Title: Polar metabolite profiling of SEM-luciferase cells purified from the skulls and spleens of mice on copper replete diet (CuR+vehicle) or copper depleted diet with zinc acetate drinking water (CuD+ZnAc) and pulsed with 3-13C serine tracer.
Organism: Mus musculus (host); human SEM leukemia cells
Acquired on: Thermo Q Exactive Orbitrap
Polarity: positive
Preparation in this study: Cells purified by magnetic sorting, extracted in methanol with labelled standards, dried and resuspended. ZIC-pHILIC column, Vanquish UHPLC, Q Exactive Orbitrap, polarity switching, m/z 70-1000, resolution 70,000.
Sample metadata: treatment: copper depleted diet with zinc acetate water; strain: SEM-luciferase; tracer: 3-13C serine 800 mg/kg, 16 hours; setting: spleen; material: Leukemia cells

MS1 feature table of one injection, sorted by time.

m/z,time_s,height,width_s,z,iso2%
179.033,374,1.7e5,10,-,-
263.182,374,1.6e5,13,-,-
318.066,374,1.5e5,23,-,-
171.075,376,5.2e5,23,-,-
149.044,376,3.1e5,17,-,-
116.067,376,2.7e5,6,-,-
506.224,376,2.0e5,97,-,-
273.246,376,1.9e5,74,-,-
453.148,376,1.7e5,8,-,-
167.033,376,1.5e5,17,-,-
703.981,376,1.5e5,9,-,-
140.081,376,1.3e5,8,-,-
704.544,376,1.1e5,18,-,-
279.061,377,7.8e5,20,-,-
113.023,377,5.6e5,17,-,-
142.095,377,5.3e5,14,-,-
144.096,377,4.4e5,13,-,-
278.077,377,4.3e5,25,-,-
198.148,377,3.2e5,92,-,-
762.562,377,3.1e5,67,-,-
173.044,377,3.1e5,18,-,-
155.033,377,2.9e5,16,-,-
162.008,377,2.1e5,44,-,-
126.102,377,2.0e5,13,-,-
349.060,377,1.9e5,17,-,-
201.050,377,1.9e5,8,-,-
751.378,377,1.8e5,17,-,-
129.091,377,1.5e5,7,-,-
296.086,377,1.4e5,10,-,-
473.235,377,1.4e5,25,-,-
235.908,377,1.4e5,14,-,-
554.083,377,1.4e5,7,-,-
342.990,377,1.4e5,14,-,-
432.255,377,1.3e5,27,-,-
460.028,377,1.2e5,14,-,-
219.054,377,1.1e5,9,-,-
209.042,378,7.4e5,25,-,-
326.070,378,4.4e5,21,-,-
129.064,378,3.0e5,9,-,-
267.039,378,2.8e5,17,-,-
